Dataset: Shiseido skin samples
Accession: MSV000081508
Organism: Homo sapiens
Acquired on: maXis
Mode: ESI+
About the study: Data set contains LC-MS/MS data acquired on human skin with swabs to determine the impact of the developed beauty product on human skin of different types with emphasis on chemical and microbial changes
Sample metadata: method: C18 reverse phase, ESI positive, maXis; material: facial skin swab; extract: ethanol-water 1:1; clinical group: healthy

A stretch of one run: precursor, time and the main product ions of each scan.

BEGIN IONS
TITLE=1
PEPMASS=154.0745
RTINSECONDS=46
87.029 7
96.033 34
105.038 104
114.044 90
115.006 31
116.049 7
123.048 7
125.055 63
133.017 22
134.061 73
141.048 8
144.028 11
151.027 35
154.075 999
END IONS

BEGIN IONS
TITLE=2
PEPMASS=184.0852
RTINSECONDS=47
104.032 51
117.040 217
119.006 25
126.044 822
126.134 27
135.049 333
137.049 31
154.074 76
155.065 71
159.969 26
161.072 34
164.971 27
177.978 67
184.086 999
END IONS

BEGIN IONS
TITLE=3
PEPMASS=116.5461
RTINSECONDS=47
105.038 580
114.045 999
115.007 265
END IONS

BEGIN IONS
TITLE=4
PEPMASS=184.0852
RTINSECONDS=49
84.962 33
96.038 44
104.034 50
113.037 31
117.039 313
126.044 999
127.044 29
128.073 31
135.049 213
154.078 33
159.972 23
161.970 32
163.031 80
184.086 859
END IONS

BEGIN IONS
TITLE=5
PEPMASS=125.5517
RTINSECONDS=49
82.064 215
97.001 244
104.084 62
105.040 890
106.994 332
114.045 999
END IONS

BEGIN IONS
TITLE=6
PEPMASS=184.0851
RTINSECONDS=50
104.031 87
113.038 29
117.040 137
122.039 31
126.044 999
127.047 27
135.050 193
139.041 32
141.986 30
144.028 29
145.017 24
154.075 162
166.092 21
184.086 799
END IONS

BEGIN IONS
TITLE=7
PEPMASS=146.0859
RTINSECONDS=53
81.019 98
99.028 64
109.063 74
115.025 64
117.043 86
117.063 145
118.027 43
125.061 71
126.072 92
133.054 15
133.976 75
135.049 47
137.048 54
146.085 999
END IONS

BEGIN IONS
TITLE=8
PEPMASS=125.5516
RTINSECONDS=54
105.033 999
108.958 534
114.042 816
117.045 735
122.042 735
END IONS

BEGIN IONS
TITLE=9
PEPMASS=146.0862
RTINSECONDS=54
99.029 170
115.024 156
117.035 154
118.886 68
135.054 261
146.087 999
END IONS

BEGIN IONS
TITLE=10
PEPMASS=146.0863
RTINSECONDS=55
97.015 36
97.048 149
99.029 59
117.065 535
118.037 94
126.045 153
126.077 143
127.072 87
133.034 138
134.042 87
135.050 89
146.085 999
END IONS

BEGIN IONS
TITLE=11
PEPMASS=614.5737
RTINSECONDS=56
105.044 188
154.073 999
277.899 157
307.143 224
362.127 285
363.106 155
415.907 175
493.049 200
502.480 151
547.526 696
548.029 392
548.530 201
556.548 325
565.956 171
END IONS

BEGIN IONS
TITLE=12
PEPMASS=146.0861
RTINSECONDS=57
89.054 240
99.025 167
108.059 102
114.046 36
115.023 169
117.067 389
118.041 109
118.060 153
126.068 126
127.075 194
134.058 254
135.051 430
137.048 225
146.086 999
END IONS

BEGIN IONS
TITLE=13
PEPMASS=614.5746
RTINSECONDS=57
125.057 162
131.003 183
154.075 999
173.054 183
175.075 297
211.013 166
328.151 158
335.033 166
388.981 164
391.091 166
447.888 187
507.968 158
547.522 522
557.044 179
END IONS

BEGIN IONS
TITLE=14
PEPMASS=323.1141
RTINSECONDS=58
88.038 67
136.957 73
148.985 120
165.066 61
189.022 128
190.073 62
195.125 78
207.031 503
209.031 61
224.078 62
267.091 60
279.094 58
321.148 132
323.113 999
END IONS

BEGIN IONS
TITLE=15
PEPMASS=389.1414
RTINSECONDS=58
137.040 28
176.977 16
177.070 59
195.078 100
197.004 47
197.080 25
215.014 54
235.112 185
236.115 19
255.049 123
273.062 38
293.154 999
294.157 146
387.235 17
END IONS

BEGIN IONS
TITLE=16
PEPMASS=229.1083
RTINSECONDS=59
104.033 92
124.038 84
148.989 226
158.131 76
161.071 102
162.062 999
163.057 100
187.006 100
205.015 75
206.041 78
207.032 96
208.036 67
213.081 85
229.111 124
END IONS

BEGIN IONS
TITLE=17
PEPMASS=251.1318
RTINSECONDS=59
117.038 200
120.080 21
125.054 18
126.045 359
135.047 78
147.024 38
154.056 49
154.076 33
165.033 148
184.086 999
186.081 28
205.066 17
223.073 162
229.165 20
END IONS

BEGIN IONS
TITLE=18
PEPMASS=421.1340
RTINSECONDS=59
157.081 188
191.053 69
193.054 61
211.064 313
213.035 70
217.104 136
241.035 999
259.044 307
269.143 64
287.042 259
288.045 64
305.052 521
306.069 64
421.128 64
END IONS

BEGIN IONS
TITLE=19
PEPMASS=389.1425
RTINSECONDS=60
119.030 36
137.040 54
177.070 109
195.080 81
197.005 26
215.015 47
217.098 44
235.113 121
255.047 99
273.060 65
274.058 27
291.164 30
293.155 999
294.155 122
END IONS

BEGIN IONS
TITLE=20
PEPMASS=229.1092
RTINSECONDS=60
124.034 173
148.989 284
154.077 369
161.059 163
162.060 999
163.064 180
164.064 147
168.144 183
177.086 125
183.111 144
207.033 677
208.041 188
219.024 156
229.108 342
END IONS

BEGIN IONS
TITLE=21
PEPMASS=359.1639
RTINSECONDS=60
137.007 32
157.083 999
193.033 32
193.054 36
195.050 47
213.061 33
223.048 236
224.159 41
225.072 85
241.056 342
245.052 51
291.132 50
315.127 34
329.219 34
END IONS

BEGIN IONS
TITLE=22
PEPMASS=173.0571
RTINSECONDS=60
96.035 107
105.038 65
114.044 30
115.008 21
116.050 39
125.054 104
133.016 36
134.060 93
134.088 14
140.049 15
151.033 33
154.075 999
171.033 17
173.058 28
END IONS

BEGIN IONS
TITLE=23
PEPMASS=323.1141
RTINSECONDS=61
130.981 131
148.989 169
155.075 119
158.032 143
165.050 122
173.061 122
191.002 118
205.014 218
207.031 326
209.042 105
256.123 133
321.100 208
321.152 602
323.115 999
END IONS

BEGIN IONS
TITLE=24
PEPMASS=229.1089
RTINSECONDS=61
84.045 112
104.032 173
130.979 170
133.045 129
134.063 91
162.060 999
169.034 97
169.095 91
172.053 109
183.108 103
205.014 146
207.029 210
208.032 138
229.110 173
END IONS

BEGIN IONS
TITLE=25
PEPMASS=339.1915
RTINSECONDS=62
130.062 36
154.075 52
159.094 42
160.072 35
188.071 999
189.072 222
203.071 52
204.078 52
205.096 719
206.099 112
206.141 26
291.165 69
292.171 36
293.163 69
END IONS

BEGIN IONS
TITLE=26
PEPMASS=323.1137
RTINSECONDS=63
130.978 333
144.079 96
148.991 141
154.073 217
167.000 100
189.070 163
205.018 367
207.032 717
220.035 107
235.130 98
256.124 137
306.146 97
321.149 404
323.116 999
END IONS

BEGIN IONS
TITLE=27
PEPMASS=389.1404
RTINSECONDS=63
137.039 70
177.071 120
183.059 28
193.071 31
195.080 90
215.015 97
233.033 30
235.112 52
236.115 60
255.048 86
273.059 25
293.155 999
294.159 121
387.251 30
END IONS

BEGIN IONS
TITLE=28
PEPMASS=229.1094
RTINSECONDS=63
116.065 97
118.082 154
123.035 215
124.037 110
154.064 198
162.062 999
167.000 85
183.113 312
189.026 133
205.016 186
207.031 475
208.028 106
209.062 110
211.103 170
END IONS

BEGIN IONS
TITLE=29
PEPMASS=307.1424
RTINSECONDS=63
146.089 133
151.082 169
154.075 999
191.054 265
207.102 201
209.068 225
227.072 152
243.026 174
251.027 164
289.142 166
305.051 234
305.127 237
305.157 717
307.144 806
END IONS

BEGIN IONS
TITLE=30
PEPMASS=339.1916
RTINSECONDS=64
146.060 52
166.099 33
170.063 44
175.081 36
188.071 962
189.075 131
197.936 29
198.058 39
203.080 77
205.097 999
205.137 50
206.099 49
291.163 61
322.158 30
END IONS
